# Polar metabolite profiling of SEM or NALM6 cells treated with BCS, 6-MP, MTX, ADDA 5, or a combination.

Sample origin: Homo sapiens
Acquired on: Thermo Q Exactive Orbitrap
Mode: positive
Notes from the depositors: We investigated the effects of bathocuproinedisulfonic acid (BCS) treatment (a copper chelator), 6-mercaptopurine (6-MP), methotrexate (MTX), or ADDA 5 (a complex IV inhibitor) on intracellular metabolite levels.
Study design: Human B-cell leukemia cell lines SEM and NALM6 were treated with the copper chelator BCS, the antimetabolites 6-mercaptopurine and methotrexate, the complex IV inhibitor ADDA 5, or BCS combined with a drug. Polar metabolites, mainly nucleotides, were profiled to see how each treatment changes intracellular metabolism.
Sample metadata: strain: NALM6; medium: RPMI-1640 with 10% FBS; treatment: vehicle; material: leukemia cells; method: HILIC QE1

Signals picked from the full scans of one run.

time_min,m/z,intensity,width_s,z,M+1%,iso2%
0.09,100.063,2.9e6,6,-,-,-
0.14,74.096,1.1e7,7,1,9,-
0.16,74.096,1.9e7,6,1,5,-
0.16,102.128,4.2e6,7,-,-,-
0.29,98.071,1.5e7,10,-,-,-
0.29,118.086,1.5e6,10,-,-,-
0.36,124.082,1.6e6,22,-,-,-
0.46,124.081,8.4e5,18,-,-,-
0.49,100.063,1.6e6,7,-,-,-
0.54,118.086,1.4e6,13,-,-,-
0.61,74.096,1.6e7,19,1,5,-
0.66,74.096,1.3e7,7,1,7,-
0.66,124.082,1.9e6,13,-,-,-
0.69,118.086,1.6e6,16,-,-,-
0.71,99.079,2.1e6,6,-,-,-
0.71,81.045,1.1e6,30,-,-,-
0.84,124.087,2.9e8,18,-,-,-
0.84,99.079,3.6e6,7,-,-,-
0.84,100.063,2.0e6,18,-,-,-
0.91,118.086,1.5e6,6,-,-,-
0.99,98.071,1.4e7,19,-,-,-
1.01,124.087,2.8e8,17,-,-,-
1.01,74.096,7.6e6,8,-,-,-
1.01,125.084,3.1e6,26,-,-,-
1.09,74.096,1.0e7,11,-,-,-
1.23,74.096,1.2e7,10,1,5,-
1.23,118.086,2.0e6,21,-,-,-
1.23,721.506,1.0e6,30,1,51,-
1.36,124.087,3.4e8,11,1,6,-
1.36,98.071,2.7e7,7,1,5,-
1.36,99.079,4.3e6,5,-,-,-
1.36,125.084,3.3e6,7,-,-,-
1.36,100.063,3.1e6,7,-,-,-
1.36,81.045,2.0e6,8,-,-,-
1.36,85.039,2.0e6,8,-,-,-
1.36,139.074,1.2e6,7,-,-,-
1.53,118.086,2.1e6,15,1,8,-
1.58,74.096,1.1e7,16,1,5,-
1.58,102.128,4.0e6,57,-,-,-
1.58,99.079,3.3e6,23,-,-,-
1.58,296.131,2.3e6,61,-,-,-
1.58,124.080,1.4e6,7,-,-,-
1.58,75.055,9.2e5,29,-,-,-
1.61,280.136,4.8e6,69,-,-,-
1.69,123.079,4.4e6,7,-,-,-
1.69,124.082,3.4e6,13,-,-,-
1.69,85.039,3.2e6,8,1,4,-
1.69,81.045,2.6e6,8,1,5,-
1.69,124.093,1.6e6,5,-,-,-
1.69,111.066,1.4e6,8,-,-,-
1.69,82.052,1.3e6,7,-,-,-
1.69,72.068,1.3e6,7,-,-,-
1.69,124.050,1.1e6,8,-,-,-
1.69,99.055,8.5e5,8,-,-,-
1.72,124.087,5.4e8,8,1,7,-
1.72,125.084,5.7e6,7,1,7,-
1.72,140.081,1.9e6,7,1,7,-
1.72,153.077,1.9e6,8,1,7,-
1.72,179.092,1.5e6,8,-,-,-
1.72,99.074,1.4e6,7,-,-,-
1.72,112.050,1.3e6,8,-,-,-
1.72,139.074,1.3e6,7,-,-,-
1.72,163.097,1.1e6,8,1,9,-
1.72,138.066,8.9e5,10,-,-,-
1.80,74.096,7.0e6,21,-,-,-
1.80,270.102,1.0e6,28,-,-,-
1.88,904.590,5.9e6,11,1,54,-
1.88,790.559,3.7e6,13,1,46,19
1.88,902.393,2.8e6,8,1,64,16
1.88,627.534,1.9e6,13,1,42,-
1.88,762.528,1.8e6,11,1,44,15
1.88,838.557,1.5e6,10,1,49,-
1.88,814.559,1.5e6,11,1,47,-
1.88,943.420,1.5e6,6,1,62,-
1.88,902.574,1.5e6,10,1,51,-
1.88,788.544,1.4e6,13,1,51,-
1.88,750.542,1.4e6,10,1,44,-
1.88,460.203,1.4e6,16,1,37,-
1.88,918.371,1.3e6,8,1,55,-
1.88,836.543,1.3e6,11,1,68,-
1.88,377.166,1.2e6,31,-,-,-
1.88,285.094,1.1e6,42,-,-,-
1.88,887.563,1.0e6,14,1,52,-
1.88,577.518,1.0e6,11,1,25,-
1.88,812.544,9.9e5,11,1,50,-
1.88,930.425,9.7e5,6,1,59,-
1.88,880.589,9.5e5,11,1,56,-
1.88,748.524,9.2e5,10,1,63,-
1.88,663.453,8.5e5,13,1,55,-
1.90,810.599,1.2e7,16,1,49,-
1.90,808.584,1.1e7,10,1,50,-
1.90,768.552,5.9e6,11,1,44,20
1.90,768.589,4.3e6,16,1,48,-
1.90,832.584,3.6e6,10,1,51,-
1.90,806.568,3.3e6,16,1,53,-
1.90,794.604,3.0e6,16,1,54,-
1.90,834.599,2.9e6,8,1,52,-
1.90,724.527,2.3e6,18,1,42,17
1.90,796.619,2.3e6,10,1,51,24
1.90,766.572,1.9e6,16,1,53,-
1.90,830.568,1.8e6,10,1,62,-
1.90,856.583,1.7e6,8,1,49,-
1.90,854.569,1.7e6,11,1,47,-
1.90,792.588,1.4e6,10,1,62,-
1.90,774.598,1.3e6,16,1,60,-
1.90,858.598,1.2e6,8,1,48,-
1.90,885.366,9.6e5,11,1,53,-
1.93,760.584,4.9e7,16,1,47,12
1.93,786.599,2.4e7,16,1,49,-
1.93,732.553,2.4e7,18,1,45,-
1.93,758.568,1.5e7,16,1,47,-
1.93,782.568,1.1e7,16,1,49,-
1.93,788.614,1.0e7,16,1,48,10
1.93,784.584,9.6e6,16,1,49,-
1.93,718.573,6.2e6,16,1,45,-
1.93,746.604,5.5e6,16,1,42,16
1.93,746.568,3.3e6,18,1,39,16
1.93,744.589,2.5e6,16,1,47,-
1.93,730.538,2.2e6,18,1,44,-
1.93,720.588,2.2e6,18,1,37,11
1.93,780.553,2.1e6,16,1,43,-
1.93,756.553,1.8e6,18,1,56,-
1.93,770.602,1.7e6,16,1,51,-
1.93,836.614,1.7e6,11,1,67,-
1.93,84.509,1.7e6,13,-,-,-
1.93,716.558,1.6e6,16,1,41,-
1.93,772.583,1.5e6,16,1,59,-
1.93,752.558,1.5e6,11,1,49,25
1.93,766.536,1.4e6,11,1,52,-
1.93,744.552,1.4e6,18,1,52,-
1.93,772.619,1.2e6,16,1,47,-
1.93,718.537,1.0e6,16,1,43,-
1.93,740.522,8.8e5,11,1,48,-
1.96,442.037,5.7e6,10,1,15,9
1.96,474.009,3.5e6,13,1,18,12
1.96,706.537,2.6e6,18,-,-,-
1.96,446.992,2.3e6,10,-,-,-
1.96,84.507,1.3e6,16,-,-,-
1.96,184.073,1.2e6,19,-,-,-
1.98,124.087,2.8e8,6,-,-,-
1.98,125.084,2.9e6,18,-,-,-
2.01,311.185,5.1e6,10,1,20,-
2.01,870.995,1.2e6,10,1,42,-
2.01,239.127,1.2e6,11,-,-,-
2.01,470.068,8.5e5,13,-,-,-
2.01,462.966,8.3e5,10,-,-,-
2.06,393.285,2.4e7,11,1,23,4
2.06,449.348,1.5e7,10,1,29,4
2.06,376.259,1.4e7,11,1,22,3
2.06,703.574,1.0e7,14,1,43,12
2.06,434.312,6.7e6,10,1,23,-
2.06,421.317,6.4e6,10,1,27,5
2.06,701.558,1.6e6,14,1,47,-
2.06,707.541,9.4e5,18,1,30,-
2.09,335.105,1.3e7,8,1,17,5
2.09,160.042,1.0e7,8,1,7,6
2.09,149.059,6.9e6,10,1,11,-
2.09,176.070,5.9e6,8,1,10,-
2.09,380.163,4.7e6,8,1,23,-
2.09,524.371,4.1e6,11,1,27,-
2.09,264.078,4.0e6,8,1,15,34
2.09,243.182,2.5e6,6,2,21,-
2.09,171.138,2.0e6,11,1,11,-
2.09,522.355,1.9e6,10,1,36,-
2.09,315.122,1.9e6,10,1,15,-
2.09,393.159,1.5e6,6,-,-,-
2.09,360.180,1.5e6,6,1,25,-
2.09,163.075,1.2e6,11,-,-,-
2.09,332.149,1.2e6,10,1,20,-
2.09,384.771,1.0e6,18,-,-,-
2.09,544.339,9.5e5,10,-,-,-
2.09,302.243,9.4e5,10,-,-,-
2.09,114.037,8.8e5,8,-,-,-
2.12,226.180,1.9e7,10,1,14,-
2.12,244.190,9.1e6,10,1,14,-
2.12,459.067,3.7e6,10,1,24,-
2.12,357.087,2.2e6,10,1,16,-
2.12,403.124,1.9e6,11,1,27,-
2.12,289.248,1.5e6,8,-,-,-
2.12,198.185,1.4e6,11,-,-,-
2.14,74.096,4.6e6,19,-,-,-
2.14,380.036,3.4e6,8,1,16,8
2.14,228.195,3.0e6,18,1,16,-
2.14,496.339,3.0e6,11,1,26,-
2.14,309.227,1.6e6,8,-,-,-
2.14,309.126,1.2e6,10,1,16,-
2.14,266.172,1.2e6,8,-,-,-
2.14,180.174,1.2e6,8,-,-,-
2.17,124.087,4.4e8,18,1,7,-
2.17,98.071,2.6e7,14,1,4,-
2.17,348.064,1.0e7,11,1,14,4
2.17,125.084,4.5e6,10,-,-,-
2.17,100.063,3.3e6,5,-,-,-
2.17,81.045,2.4e6,16,-,-,-
2.17,212.164,2.3e6,10,1,15,-
2.17,140.082,2.0e6,13,-,-,-
2.17,139.074,1.2e6,6,-,-,-
2.17,101.071,1.1e6,13,-,-,-
2.17,72.068,1.1e6,8,-,-,-
2.17,85.076,9.6e5,8,-,-,-
2.17,230.175,8.7e5,8,-,-,-
2.20,251.185,2.2e6,10,-,-,-
2.22,100.063,2.6e6,10,-,-,-
2.25,432.085,4.0e6,8,1,22,-
2.25,460.081,2.2e6,8,1,19,-
2.25,222.031,1.3e6,6,-,-,-
2.25,198.149,1.1e6,6,-,-,-
2.25,237.169,8.4e5,6,-,-,-
2.28,336.064,3.6e6,14,1,14,5
2.28,344.227,2.3e6,6,-,-,-
2.28,398.047,2.1e6,11,1,16,-
2.28,447.096,1.6e6,10,1,23,-
2.28,388.254,1.2e6,8,-,-,-
2.28,350.080,1.1e6,6,1,19,-
2.30,283.175,2.4e6,6,-,-,-
2.30,300.201,2.3e6,6,-,-,-
2.30,431.036,1.3e6,6,-,-,-
2.33,125.084,3.1e6,6,-,-,-
2.33,273.071,8.7e5,14,-,-,-
2.36,124.082,1.9e6,26,-,-,-
2.36,82.052,1.1e6,10,-,-,-
2.39,239.148,3.1e6,13,1,10,-
2.39,347.085,1.1e6,10,1,16,-
2.39,283.029,8.9e5,21,-,-,-
2.41,239.066,7.0e7,19,1,11,1
2.41,195.076,6.1e6,18,1,12,-
2.41,325.102,4.6e6,16,1,18,-
2.41,289.066,1.9e6,13,-,-,-
2.41,133.076,1.0e6,13,1,13,-
2.41,177.065,9.6e5,19,-,-,-
2.41,241.081,8.7e5,19,-,-,-
2.44,238.082,3.1e6,10,1,11,-
2.44,279.097,1.3e6,24,-,-,-
2.44,151.086,1.1e6,18,-,-,-
2.55,366.075,2.3e7,11,1,15,4
2.55,137.071,1.0e7,10,1,8,-
2.55,192.159,6.2e6,16,-,-,-
2.55,195.122,5.1e6,14,1,9,-
2.55,250.118,5.0e6,18,1,13,-
2.55,388.057,2.0e6,19,1,19,-
2.55,124.063,1.1e6,16,-,-,-
2.55,323.087,1.0e6,23,-,-,-
2.55,338.097,9.4e5,23,1,14,-
2.57,294.054,4.6e6,11,1,11,4
2.57,788.614,4.4e6,11,-,-,-
2.57,355.113,3.9e6,13,1,15,-
2.57,269.099,3.7e6,64,1,19,-
2.57,784.583,3.1e6,13,-,-,-
2.57,212.055,2.0e6,15,-,-,-
2.57,746.604,2.0e6,11,1,51,-
2.57,227.066,1.8e6,23,-,-,-
2.57,377.095,1.8e6,11,1,14,-
2.57,768.552,1.7e6,15,1,49,-
2.57,768.588,1.6e6,11,-,-,-
2.57,114.091,1.6e6,11,-,-,-
2.57,812.613,1.4e6,11,-,-,-
2.57,735.571,1.0e6,13,-,-,-
2.57,832.583,9.2e5,10,1,49,-
2.57,524.096,9.1e5,13,1,26,-
2.57,834.599,9.0e5,11,1,44,-
2.63,167.081,1.8e8,13,1,9,-
2.63,149.071,2.0e7,13,1,8,-
2.63,136.063,2.1e6,11,-,-,-
2.63,341.141,1.7e6,10,1,18,-
2.63,190.097,1.6e6,13,-,-,-
2.63,217.081,1.4e6,10,-,-,-
2.63,168.078,1.2e6,13,-,-,-
2.63,120.068,1.1e6,13,-,-,-
2.65,121.076,1.0e7,11,1,8,-
2.65,417.020,1.5e6,21,1,18,-
2.65,167.075,1.4e6,10,-,-,-
2.65,201.086,1.2e6,11,-,-,-
2.68,169.097,5.1e6,18,1,8,-
2.68,125.071,1.7e6,19,-,-,-
2.73,124.087,4.2e8,24,1,6,-
2.73,98.071,2.5e7,6,1,4,-
2.73,125.084,4.2e6,14,1,8,-
2.73,123.079,3.9e6,6,-,-,-
2.73,99.079,3.9e6,6,-,-,-
2.73,100.063,3.2e6,8,-,-,-
2.73,81.045,2.5e6,18,-,-,-
2.73,85.039,2.0e6,14,-,-,-
2.73,82.052,1.1e6,22,-,-,-
2.73,179.092,1.1e6,29,-,-,-
2.73,111.066,9.3e5,13,-,-,-
2.73,72.068,8.6e5,8,-,-,-
2.73,163.097,8.6e5,10,-,-,-
2.76,124.090,1.4e6,40,-,-,-
2.79,197.092,5.4e6,21,1,8,-
2.79,251.102,2.6e6,18,1,15,-
2.79,151.096,1.9e6,15,-,-,-
2.79,266.113,1.6e6,23,1,12,-
2.79,199.107,8.9e5,14,-,-,-
2.81,298.096,5.1e6,13,1,12,5
2.81,280.136,2.8e6,31,1,19,5
2.81,118.086,2.2e6,24,-,-,-
2.81,396.085,1.8e6,24,1,20,-
2.81,355.005,1.8e6,21,1,15,-
2.81,547.058,1.7e6,13,-,-,-
2.81,789.618,1.4e6,18,-,-,-
2.81,102.127,1.4e6,32,-,-,-
2.81,124.063,1.4e6,13,-,-,-
2.81,470.032,1.3e6,29,-,-,-
2.81,783.572,1.1e6,18,-,-,-
2.81,183.076,1.1e6,26,-,-,-
2.81,377.166,9.6e5,19,-,-,-
2.81,225.086,9.3e5,13,-,-,-
2.84,256.092,1.1e6,14,1,16,-
2.87,95.060,2.0e6,10,-,-,-
2.87,268.129,9.1e5,14,-,-,-
2.92,111.055,1.8e6,13,-,-,-
2.92,243.097,9.8e5,21,-,-,-
2.95,155.081,2.1e7,14,1,8,-
2.95,79.021,1.7e7,5,-,-,-
2.95,186.076,1.2e6,22,-,-,-
3.00,279.058,2.8e6,18,1,11,-
3.00,325.102,2.2e6,14,1,16,-
3.00,232.081,1.2e6,14,-,-,-
3.03,79.021,6.3e7,13,1,2,5
3.03,125.090,2.5e7,8,-,-,-
3.03,99.079,2.5e6,18,-,-,-
3.05,466.907,3.1e6,25,1,17,17
3.05,878.876,1.0e6,11,1,38,35
3.08,313.102,7.3e6,14,1,14,2
3.08,450.933,6.7e6,25,1,14,14
3.08,335.105,5.0e6,32,1,17,-
3.08,123.055,3.9e6,11,1,6,-
3.08,83.060,3.8e6,16,-,-,-
3.08,477.950,3.6e6,33,-,-,-
3.08,340.113,2.4e6,40,1,17,-
3.08,353.116,1.6e6,30,-,-,-
3.08,873.921,1.5e6,10,1,38,28
3.08,168.065,1.1e6,14,-,-,-
3.08,141.065,8.4e5,19,-,-,-
3.11,124.082,2.5e6,13,-,-,-
3.13,98.071,1.1e7,11,-,-,-
3.13,125.084,3.8e6,16,-,-,-
3.16,195.076,2.2e6,27,1,10,-
3.19,232.154,3.0e6,16,1,11,-
3.21,380.167,8.6e5,22,-,-,-
3.24,74.096,2.1e6,22,1,6,-
3.27,185.092,1.9e8,14,1,9,-
3.27,213.087,3.9e6,45,-,-,-
3.27,814.932,2.4e6,45,1,38,27
3.27,168.085,2.2e6,14,1,6,-
3.27,121.076,2.2e6,17,1,10,-
3.27,120.068,1.5e6,13,-,-,-
3.27,186.089,1.4e6,14,-,-,-
3.27,139.086,1.3e6,14,-,-,-
3.29,149.071,1.2e7,13,1,8,-
3.29,220.117,3.5e6,54,1,9,-
3.29,185.101,1.5e6,11,-,-,-
3.32,185.100,9.8e5,14,-,-,-
3.35,257.076,8.1e7,41,1,11,1
3.35,445.977,6.8e7,40,1,17,13
3.35,166.097,3.5e6,33,1,8,-
3.35,438.060,2.9e6,38,1,20,-
3.35,142.050,2.0e6,14,1,7,-
3.35,359.108,1.6e6,16,1,14,-
3.35,410.940,1.4e6,38,1,16,15
3.35,196.060,9.2e5,32,-,-,-
3.37,170.081,3.9e6,14,1,11,-
3.40,99.079,2.6e6,6,-,-,-
3.40,100.063,2.5e6,11,-,-,-
3.48,124.087,4.6e8,10,1,7,-
3.48,98.071,2.7e7,10,1,4,-
3.48,123.079,7.0e6,6,-,-,-
3.48,125.084,5.1e6,10,1,6,-
3.48,95.060,5.1e6,14,1,6,-
3.48,81.045,2.7e6,6,-,-,-
3.48,82.052,2.7e6,6,-,-,-
3.48,140.082,2.1e6,10,-,-,-
3.48,163.097,1.5e6,6,-,-,-
3.48,139.074,1.4e6,8,-,-,-
3.48,72.068,8.8e5,13,-,-,-
3.50,113.071,7.2e7,14,1,5,-
3.50,127.086,1.7e6,8,1,8,-
3.53,343.113,1.3e7,25,1,15,2
3.53,174.076,1.9e6,32,1,8,-
3.53,171.076,1.4e6,24,1,7,-
3.56,215.102,1.5e7,27,1,10,1
3.56,253.104,2.0e6,119,1,17,-
3.64,301.102,2.3e6,17,1,14,-
3.64,180.086,1.9e6,19,1,8,-
3.64,304.299,1.5e6,27,-,-,-
3.66,124.083,1.4e6,8,-,-,-
3.69,232.081,9.8e6,14,1,10,2
3.69,157.097,1.0e6,19,-,-,-
3.72,172.060,4.0e6,14,1,8,-
3.72,123.079,2.0e6,6,-,-,-
3.72,100.063,1.7e6,8,-,-,-
3.77,129.104,3.9e6,8,-,-,-
3.80,104.070,1.3e6,24,-,-,-
3.82,99.079,2.0e6,11,-,-,-
3.88,136.061,3.4e7,16,1,5,-
3.88,143.081,1.3e7,17,1,6,-
3.88,284.069,8.9e5,81,-,-,-
3.93,241.027,3.7e6,91,-,-,-
3.93,124.080,9.6e5,6,-,-,-
3.95,124.087,3.1e8,21,1,6,-
